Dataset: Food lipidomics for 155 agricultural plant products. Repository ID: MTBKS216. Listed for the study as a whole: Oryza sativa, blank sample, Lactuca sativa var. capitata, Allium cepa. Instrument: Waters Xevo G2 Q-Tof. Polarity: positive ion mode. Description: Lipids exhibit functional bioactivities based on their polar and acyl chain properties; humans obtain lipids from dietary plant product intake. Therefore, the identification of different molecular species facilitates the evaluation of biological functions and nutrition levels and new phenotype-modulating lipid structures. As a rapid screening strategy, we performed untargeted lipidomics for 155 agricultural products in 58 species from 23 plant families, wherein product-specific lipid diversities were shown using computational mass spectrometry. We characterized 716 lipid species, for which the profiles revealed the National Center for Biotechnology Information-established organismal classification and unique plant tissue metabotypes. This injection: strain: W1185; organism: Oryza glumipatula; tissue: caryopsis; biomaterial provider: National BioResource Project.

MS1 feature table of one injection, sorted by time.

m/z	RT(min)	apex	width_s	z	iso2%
173.078	13.07	7.9e2	2	-	-
195.142	13.08	6.5e2	1	-	-
182.189	13.08	5.9e2	4	-	-
260.150	13.08	1.4e3	20	-	-
201.109	13.08	1.1e3	2	-	-
239.128	13.08	9.3e2	2	-	-
101.059	13.08	9.1e2	1	-	-
267.121	13.08	8.7e2	4	-	-
279.156	13.08	7.0e2	3	-	-
262.166	13.09	9.3e2	4	-	-
271.154	13.09	9.0e2	2	-	-
151.102	13.09	1.2e3	1	-	-
199.096	13.09	7.1e2	2	-	-
262.161	13.09	6.9e2	3	-	-
246.171	13.10	8.6e2	6	-	-
288.181	13.10	8.6e2	3	-	-
241.144	13.10	7.3e2	5	-	-
205.085	13.10	6.0e2	2	-	-
167.107	13.10	7.3e2	5	-	-
171.102	13.11	9.3e2	9	-	-
257.136	13.11	8.8e2	5	-	-
271.158	13.11	6.3e2	5	-	-
309.221	13.12	1.0e3	3	-	-
195.130	13.12	8.0e2	4	-	-
269.131	13.12	6.0e2	6	-	-
251.185	13.12	9.7e2	6	-	-
195.102	13.12	8.3e2	3	-	-
253.142	13.12	7.8e2	2	-	-
119.091	13.12	7.6e2	14	-	-
197.118	13.13	9.0e2	22	-	-
190.959	13.14	1.5e3	21	-	-
129.103	13.14	9.4e2	6	-	-
269.142	13.14	7.9e2	4	-	-
187.100	13.14	6.1e2	5	-	-
255.123	13.15	6.6e2	10	-	-
267.126	13.15	9.5e2	4	-	-
237.109	13.15	6.2e2	4	-	-
283.156	13.16	7.0e2	10	-	-
167.108	13.17	9.6e2	5	-	-
135.103	13.17	8.8e2	2	-	-
262.164	13.17	6.4e2	5	-	-
255.156	13.18	1.1e3	6	-	-
271.146	13.18	8.6e2	3	-	-
139.048	13.19	1.0e3	8	-	-
239.131	13.19	7.8e2	16	-	-
195.109	13.19	7.0e2	4	-	-
267.157	13.19	6.0e2	3	-	-
201.116	13.20	7.6e2	9	-	-
166.009	13.20	7.0e2	2	-	-
246.165	13.20	6.5e2	5	-	-
267.118	13.20	6.2e2	4	-	-
151.098	13.20	6.1e2	10	-	-
105.955	13.21	1.2e3	17	-	-
181.089	13.21	7.2e2	3	-	-
171.133	13.21	6.3e2	3	-	-
255.162	13.22	9.5e2	7	-	-
211.101	13.22	6.1e2	8	-	-
253.150	13.22	7.2e2	4	-	-
318.194	13.22	6.3e2	6	-	-
213.113	13.23	1.2e3	19	-	-
258.120	13.23	1.1e3	2	-	-
316.177	13.23	8.2e2	4	-	-
185.119	13.24	1.0e3	22	-	-
167.106	13.24	8.5e2	3	-	-
171.106	13.24	6.0e2	10	-	-
255.122	13.25	8.1e2	6	-	-
153.092	13.25	7.8e2	8	-	-
211.096	13.25	6.9e2	10	-	-
269.138	13.26	8.7e2	8	-	-
274.162	13.26	7.5e2	5	-	-
145.987	13.27	8.7e2	28	-	-
185.077	13.27	7.5e2	3	-	-
246.133	13.29	7.6e2	4	-	-
318.189	13.29	7.4e2	7	-	-
193.145	13.30	7.7e2	5	-	-
251.185	13.31	7.6e2	6	-	-
135.117	13.31	7.2e2	3	-	-
228.140	13.31	7.1e2	3	-	-
304.177	13.31	6.4e2	12	-	-
257.137	13.31	6.3e2	4	-	-
271.155	13.31	6.1e2	9	-	-
187.127	13.32	1.1e3	5	-	-
217.107	13.32	9.5e2	5	-	-
209.115	13.32	9.2e2	4	-	-
274.166	13.32	8.1e2	2	-	-
169.122	13.33	7.6e2	6	-	-
165.092	13.33	6.5e2	4	-	-
228.198	13.34	7.5e2	6	-	-
225.107	13.35	9.9e2	4	-	-
157.078	13.35	6.0e2	4	-	-
229.144	13.36	1.4e3	19	-	-
127.079	13.36	8.8e2	5	-	-
269.135	13.36	6.1e2	5	-	-
193.124	13.36	6.0e2	3	-	-
141.092	13.37	1.1e3	12	-	-
225.144	13.37	7.2e2	4	-	-
119.089	13.37	7.1e2	8	-	-
246.173	13.37	7.0e2	9	-	-
215.160	13.37	6.7e2	4	-	-
195.123	13.37	6.3e2	8	-	-
183.103	13.37	1.7e3	20	1	-
209.120	13.37	1.1e3	5	-	-
244.155	13.37	8.9e2	12	-	-
123.077	13.37	6.1e2	7	-	-
253.181	13.38	6.4e2	10	-	-
260.152	13.39	1.2e3	8	-	-
171.148	13.39	1.1e3	12	-	-
255.158	13.39	1.1e3	14	-	-
225.110	13.39	7.6e2	7	-	-
130.157	13.39	6.2e2	5	-	-
318.182	13.40	7.2e2	4	-	-
245.145	13.40	7.2e2	2	-	-
241.140	13.40	7.1e2	8	-	-
137.096	13.41	8.8e2	5	-	-
288.179	13.41	1.0e3	14	1	-
139.076	13.41	7.8e2	8	-	-
215.130	13.41	7.3e2	10	-	-
101.060	13.41	6.7e2	5	-	-
119.089	13.42	1.1e3	14	-	-
185.080	13.42	7.2e2	3	-	-
234.134	13.42	6.2e2	4	-	-
199.133	13.43	6.0e2	6	-	-
127.076	13.44	6.6e2	5	-	-
129.099	13.44	6.1e2	3	-	-
129.102	13.45	7.8e2	9	-	-
197.153	13.45	7.7e2	5	-	-
101.058	13.45	6.5e2	4	-	-
251.189	13.46	1.1e3	7	-	-
262.166	13.46	8.9e2	4	-	-
139.049	13.47	1.1e3	6	-	-
279.161	13.47	8.7e2	6	-	-
167.072	13.47	6.8e2	2	-	-
179.107	13.47	6.2e2	6	-	-
193.117	13.47	6.1e2	2	-	-
229.143	13.47	1.4e3	9	-	-
246.169	13.47	9.2e2	10	-	-
283.157	13.47	7.2e2	5	-	-
215.133	13.48	9.4e2	2	-	-
274.164	13.48	7.5e2	5	-	-
255.125	13.48	6.6e2	3	-	-
304.175	13.48	6.0e2	3	-	-
190.959	13.49	1.3e3	17	-	-
239.125	13.49	1.1e3	9	-	-
245.139	13.49	8.9e2	2	-	-
211.096	13.49	7.6e2	3	-	-
111.082	13.49	6.0e2	10	-	-
195.105	13.49	6.6e2	6	-	-
241.145	13.50	9.0e2	10	-	-
115.076	13.50	6.8e2	8	-	-
253.139	13.50	8.6e2	3	-	-
185.083	13.51	1.7e3	2	-	-
197.115	13.51	8.4e2	4	-	-
114.093	13.51	6.4e2	2	-	-
197.120	13.51	1.5e3	7	-	-
139.051	13.51	1.2e3	4	-	-
187.093	13.51	7.0e2	3	-	-
167.108	13.52	1.1e3	8	-	-
244.153	13.52	9.8e2	4	-	-
185.116	13.52	9.6e2	1	-	-
147.926	13.52	1.5e3	2	-	-
141.093	13.52	8.9e2	1	-	-
269.138	13.52	8.0e2	4	-	-
269.175	13.52	7.4e2	6	-	-
271.154	13.52	8.0e2	3	-	-
267.119	13.53	1.1e3	3	-	-
283.150	13.53	7.7e2	6	-	-
123.081	13.53	1.2e3	18	-	-
209.118	13.54	1.3e3	10	-	-
251.186	13.54	1.1e3	8	-	-
201.112	13.54	8.7e2	19	-	-
137.095	13.54	6.7e2	4	-	-
165.091	13.54	6.4e2	2	-	-
145.981	13.54	1.0e3	2	-	-
229.110	13.54	7.8e2	1	-	-
391.282	13.54	6.9e2	20	-	-
225.115	13.55	1.1e3	3	-	-
187.098	13.55	9.3e2	6	-	-
251.125	13.55	6.2e2	2	-	-
274.159	13.55	1.1e3	3	-	-
139.077	13.55	6.3e2	5	-	-
213.112	13.55	1.3e3	14	-	-
243.122	13.55	8.7e2	10	-	-
211.100	13.55	8.0e2	5	-	-
239.130	13.55	6.8e2	2	-	-
223.134	13.55	6.0e2	1	-	-
258.168	13.56	8.6e2	2	-	-
267.153	13.56	7.2e2	2	-	-
302.194	13.56	7.0e2	2	-	-
195.101	13.56	6.4e2	1	-	-
241.108	13.56	6.1e2	5	-	-
153.098	13.56	6.6e2	2	-	-
262.160	13.57	9.5e2	5	-	-
245.139	13.57	9.0e2	3	-	-
239.124	13.57	8.5e2	2	-	-
157.087	13.57	1.4e3	15	-	-
274.168	13.57	1.2e3	2	-	-
253.143	13.57	1.2e3	8	-	-
155.107	13.57	1.2e3	12	-	-
167.073	13.57	6.4e2	2	-	-
188.958	13.58	1.5e3	8	-	-
